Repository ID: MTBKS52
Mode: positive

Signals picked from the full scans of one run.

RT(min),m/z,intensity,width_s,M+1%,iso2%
17.16,591.556,5.6e1,9,-,-
17.17,685.436,4.3e2,7,51,16
17.17,694.497,3.9e2,7,52,-
17.17,742.496,1.4e2,6,-,-
17.17,566.559,8.5e1,9,-,-
17.17,610.623,7.4e1,7,42,-
17.18,750.522,1.2e3,6,49,15
17.18,764.534,7.2e2,7,43,14
17.18,708.513,5.0e2,6,51,12
17.18,763.518,4.4e2,7,-,-
17.18,663.456,3.7e2,7,49,-
17.18,742.507,1.7e2,5,55,20
17.18,747.525,1.2e2,6,48,-
17.18,710.532,8.3e1,4,-,-
17.18,680.488,9.3e1,7,41,-
17.19,580.573,7.5e1,9,56,-
17.19,582.592,6.5e1,6,-,-
17.20,592.580,7.7e1,30,-,-
17.20,552.551,7.1e1,15,-,-
17.20,650.656,6.8e1,4,-,-
17.20,664.662,6.3e1,9,62,-
17.20,665.466,6.0e1,6,-,-
17.21,646.620,6.9e1,5,-,-
17.21,795.507,6.2e1,3,-,-
17.21,633.604,6.2e1,14,-,-
17.22,564.544,6.6e1,11,-,-
17.23,566.569,6.7e1,5,-,-
17.23,674.652,6.3e1,23,-,-
17.23,649.639,6.2e1,6,-,-
17.23,536.511,5.8e1,6,-,-
17.23,602.554,5.6e1,6,-,-
17.24,608.606,1.0e2,15,-,-
17.24,596.604,7.7e1,26,-,-
17.25,538.532,5.9e1,18,-,-
17.27,634.613,8.4e1,4,-,-
17.27,624.638,6.4e1,16,-,-
17.27,933.519,6.0e1,9,-,-
17.28,592.575,8.5e1,11,-,-
17.28,632.606,8.0e1,13,-,-
17.28,630.592,6.6e1,29,-,-
17.29,604.580,7.4e1,5,-,-
17.29,568.577,6.2e1,35,-,-
17.29,562.531,6.0e1,6,-,-
17.29,622.622,1.0e2,26,-,-
17.29,578.560,7.9e1,21,-,-
17.29,564.549,7.1e1,19,-,-
17.29,579.562,5.7e1,26,-,-
17.30,672.639,5.6e1,10,-,-
17.31,664.664,7.5e1,4,-,-
17.31,609.611,6.2e1,8,-,-
17.32,662.654,7.3e1,21,-,-
17.32,604.567,6.5e1,6,-,-
17.33,592.582,8.1e1,5,-,-
17.33,550.533,6.1e1,25,-,-
17.33,614.543,5.7e1,7,-,-
17.34,554.563,6.4e1,26,-,-
17.34,582.592,6.9e1,8,45,-
17.34,616.575,6.3e1,22,-,-
17.34,621.610,6.0e1,19,-,-
17.35,606.595,8.8e1,23,-,-
17.35,610.612,7.9e1,11,-,-
17.35,603.555,5.5e1,8,-,-
17.36,592.577,8.5e1,15,-,-
17.36,648.640,8.0e1,18,-,-
17.36,566.562,7.4e1,25,-,-
17.36,658.625,6.1e1,2,-,-
17.37,591.556,5.6e1,18,-,-
17.38,636.637,8.4e1,16,-,-
17.38,634.622,8.2e1,19,-,-
17.38,650.656,8.0e1,11,-,-
17.38,676.661,7.2e1,23,-,-
17.39,563.530,5.6e1,22,-,-
17.39,692.691,5.6e1,4,-,-
17.40,645.596,5.9e1,7,-,-
17.40,605.581,5.7e1,7,-,-
17.42,622.630,9.2e1,9,-,-
17.42,596.614,7.2e1,6,-,-
17.42,632.611,6.3e1,6,-,-
17.43,624.627,7.7e1,6,-,-
17.43,638.643,7.4e1,6,-,-
17.43,623.618,5.8e1,3,-,-
17.44,904.524,6.0e1,6,-,-
17.45,797.513,7.5e3,4,41,10
17.45,792.563,3.3e3,4,46,13
17.45,1572.045,1.2e3,3,90,48
17.45,806.576,1.2e3,3,47,14
17.45,613.484,9.0e2,4,46,-
17.45,731.435,7.8e2,4,41,-
17.45,813.492,5.2e2,5,51,24
17.45,753.404,3.3e2,4,49,15
17.45,766.508,3.0e2,3,42,-
17.45,726.472,1.7e2,3,42,-
17.45,1568.082,1.4e2,3,55,-
17.45,787.443,1.2e2,4,-,-
17.45,863.607,1.1e2,3,42,-
17.45,775.539,1.1e2,3,-,-
17.45,765.445,1.1e2,3,-,-
17.45,843.522,1.1e2,3,57,-
17.45,859.603,1.1e2,4,-,-
17.45,747.418,9.0e1,4,-,-
17.46,771.465,1.1e3,4,43,14
17.46,691.405,6.2e2,4,40,-
17.46,820.598,3.4e2,5,-,-
17.46,732.435,3.3e2,6,-,-
17.46,766.501,3.1e2,4,41,-
17.46,748.443,1.7e2,4,-,-
17.46,765.464,1.0e2,4,-,-
17.46,686.454,9.1e1,4,61,-
17.46,805.485,8.1e1,5,-,-
17.46,740.494,7.8e1,3,-,-
17.46,725.416,7.8e1,5,-,-
17.46,801.517,7.8e1,5,-,-
17.46,789.466,7.7e1,4,-,-
17.46,828.514,7.2e1,4,-,-
17.46,845.554,6.9e1,4,-,-
17.46,776.520,6.8e1,3,-,-
17.46,860.620,5.8e1,3,-,-
17.47,833.474,1.7e2,4,41,-
17.47,865.511,1.5e2,3,60,31
17.47,707.396,1.1e2,5,-,-
17.47,780.519,9.6e1,4,69,-
17.47,836.574,7.8e1,4,54,-
17.47,665.358,7.2e1,4,-,-
17.48,552.546,7.5e1,18,-,-
17.49,590.551,6.1e1,4,-,-
17.50,750.514,6.3e1,3,-,-
17.50,630.590,6.2e1,12,-,-
17.50,609.614,5.5e1,9,-,-
17.51,662.660,7.1e1,6,-,-
17.51,579.553,5.8e1,6,-,-
17.52,620.603,7.9e1,7,-,-
17.52,632.602,7.4e1,4,-,-
17.52,961.589,6.2e1,8,-,-
17.52,621.600,5.8e1,8,-,-
17.53,660.625,6.8e1,6,-,-
17.53,692.684,6.5e1,9,-,-
17.53,616.575,6.5e1,4,-,-
17.53,666.671,6.0e1,4,-,-
17.54,610.623,8.2e1,11,-,-
17.54,646.620,7.1e1,21,-,-
17.55,594.598,8.5e1,10,-,-
17.55,635.628,5.6e1,5,-,-
17.56,660.637,7.1e1,5,-,-
17.56,564.554,6.1e1,2,-,-
17.56,619.588,5.8e1,7,-,-
17.56,550.530,6.6e1,8,-,-
17.57,618.591,8.3e1,47,-,-
17.57,100.114,5.8e1,2,-,-
17.58,171.187,1.0e2,3,-,-
17.58,616.565,5.8e1,5,-,-
17.61,620.607,9.0e1,12,-,-
17.61,674.645,6.3e1,5,48,-
17.61,678.665,5.7e1,6,-,-
17.62,630.580,6.7e1,13,-,-
17.62,536.520,5.9e1,6,-,-
17.63,633.614,5.8e1,5,-,-
17.64,750.521,6.0e1,7,-,-
17.65,226.956,7.2e1,8,-,-
17.65,637.634,6.1e1,12,-,-
17.66,578.563,8.5e1,9,-,-
17.66,644.602,6.7e1,17,-,-
17.67,636.640,8.3e1,6,-,-
17.67,632.609,7.5e1,11,-,-
17.67,650.651,7.4e1,11,-,-
17.67,624.641,6.5e1,7,-,-
17.67,562.534,6.3e1,25,-,-
17.67,616.574,6.2e1,10,-,-
17.67,634.624,8.3e1,10,-,-
17.67,638.639,7.3e1,3,-,-
17.67,646.613,7.1e1,3,-,-
17.67,538.529,6.3e1,17,-,-
17.67,649.625,5.7e1,6,-,-
17.68,623.623,6.7e1,22,-,-
17.69,592.576,9.1e1,15,-,-
17.69,688.654,5.9e1,8,-,-
17.69,562.522,5.8e1,7,-,-
17.69,645.604,5.7e1,13,-,-
17.69,661.638,5.6e1,5,-,-
17.70,609.603,6.8e1,10,-,-
17.70,581.572,5.6e1,9,-,-
17.71,604.582,6.7e1,8,-,-
17.71,635.619,6.2e1,23,-,-
17.71,593.571,6.1e1,6,-,-
17.72,676.668,6.4e1,6,-,-
17.72,602.565,6.2e1,4,-,-
17.72,647.619,5.8e1,8,-,-
17.72,622.621,9.9e1,16,-,-
17.72,621.609,7.5e1,8,-,-
17.72,596.607,7.3e1,14,-,-
17.72,678.673,7.1e1,4,-,-
17.72,590.561,6.9e1,26,-,-
17.72,554.564,6.4e1,6,-,-
17.73,582.590,7.5e1,22,-,-
17.73,538.537,6.6e1,9,-,-
17.73,676.677,6.0e1,4,-,-
17.74,608.600,8.7e1,5,-,-
17.74,604.575,7.4e1,5,-,-
17.74,631.585,7.0e1,8,-,-
17.74,688.666,6.9e1,6,-,-
17.74,674.648,6.3e1,4,-,-
17.74,617.568,6.1e1,17,-,-
17.75,606.593,9.5e1,25,-,-
17.75,610.621,9.0e1,6,-,-
17.75,607.585,8.8e1,5,-,-
17.75,608.608,8.6e1,29,-,-
17.75,568.575,7.9e1,12,-,-
17.75,646.622,7.4e1,7,-,-
17.75,633.604,6.7e1,7,-,-
17.75,591.554,6.6e1,7,-,-
17.75,603.554,6.4e1,11,-,-
17.76,648.636,9.0e1,22,-,-
17.76,580.579,8.7e1,31,-,-
17.76,566.564,8.0e1,4,-,-
17.76,564.546,8.0e1,13,-,-
17.76,603.564,5.6e1,4,-,-
17.77,594.592,9.0e1,51,-,-
17.77,634.624,8.3e1,6,-,-
17.77,636.641,8.2e1,4,-,-
17.77,632.597,8.0e1,7,-,-
17.77,619.594,7.2e1,11,-,-
17.77,589.546,6.0e1,8,-,-
17.78,540.545,5.7e1,4,48,-
17.78,577.546,5.8e1,11,-,-
17.79,144.982,4.4e2,14,-,-
17.79,146.983,2.7e2,8,-,-
17.79,103.957,1.6e2,8,-,-
17.80,486.827,1.9e2,4,46,91
17.80,527.850,7.5e1,2,-,-
17.81,490.814,7.0e2,2,30,-
17.81,449.789,5.0e2,2,-,-
17.81,486.820,2.3e2,5,37,75
17.81,445.800,1.2e2,3,-,-
17.82,184.987,4.0e2,3,-,-
17.82,151.954,2.4e2,2,-,-
17.82,140.998,2.0e2,3,-,-
17.82,153.955,1.5e2,2,-,-
17.82,308.895,1.2e2,2,-,-
17.82,102.508,7.9e1,2,-,-
17.82,190.984,7.2e1,3,-,-
17.82,121.962,5.5e1,2,-,-
17.83,112.016,4.8e2,3,-,-
17.83,182.970,2.6e2,2,-,-
17.83,143.964,1.8e2,3,-,-
17.83,243.887,1.5e2,4,23,-
17.83,223.991,1.4e2,3,-,-
17.83,284.913,7.4e1,4,-,-
17.83,256.918,6.0e1,3,-,-
17.83,137.969,5.9e1,3,-,-
17.83,270.889,1.1e2,4,-,-
17.83,145.933,6.4e1,4,-,-
17.84,242.888,9.4e1,2,-,-
17.84,270.893,9.3e1,4,-,-
17.84,165.987,6.9e1,6,-,-
17.84,156.976,6.5e1,5,-,-
17.85,213.892,6.6e1,8,-,-
17.86,154.988,1.3e2,3,-,-
17.87,241.885,4.8e2,7,-,-
17.87,282.913,1.0e2,6,-,-
17.88,313.817,6.6e1,4,-,-
17.89,131.933,1.1e2,4,-,-
17.89,254.916,6.1e1,6,-,-
17.89,253.911,5.7e1,5,-,-
17.89,172.961,1.0e2,3,-,-
17.89,174.960,6.1e1,4,-,-
17.90,201.982,5.7e1,5,-,-
17.91,199.981,7.5e1,3,-,-
17.91,275.890,6.4e1,13,-,-
17.92,158.962,4.8e2,18,-,-
17.93,171.997,6.7e1,19,-,-
17.93,169.982,5.9e1,12,-,-
17.94,147.972,6.6e1,12,-,-
17.95,128.954,1.9e2,20,-,-
17.95,159.972,7.6e1,5,-,-
17.96,147.969,6.4e1,5,-,-
17.96,169.980,6.4e1,10,-,-
17.97,110.019,2.0e2,18,-,-
17.97,154.992,1.6e2,16,-,-
17.97,114.969,7.6e1,24,-,-
17.98,130.968,2.8e2,21,8,-
17.98,182.987,1.8e2,14,-,-
17.99,453.786,6.8e1,6,-,-
18.00,408.790,8.2e1,20,-,-
18.00,159.971,7.8e1,21,-,-
18.01,111.979,1.2e2,8,-,-
18.02,112.960,5.8e1,21,-,-
18.03,141.958,6.3e2,48,-,-
18.04,139.970,6.7e1,7,-,-
18.05,258.889,1.7e2,26,-,-
18.06,113.962,6.0e2,29,-,-
18.09,111.974,9.2e1,14,-,-
18.12,287.891,1.2e2,12,-,-
18.14,142.965,7.0e1,20,-,-
18.16,246.866,1.8e2,20,9,-
18.16,363.796,6.4e1,8,22,-
18.25,287.895,6.3e1,6,-,-
18.34,130.967,8.4e1,5,-,-
18.34,258.892,7.1e1,4,-,-
18.50,130.967,6.2e1,5,-,-
18.55,158.964,1.1e2,33,-,-
18.93,118.945,6.8e1,52,-,-
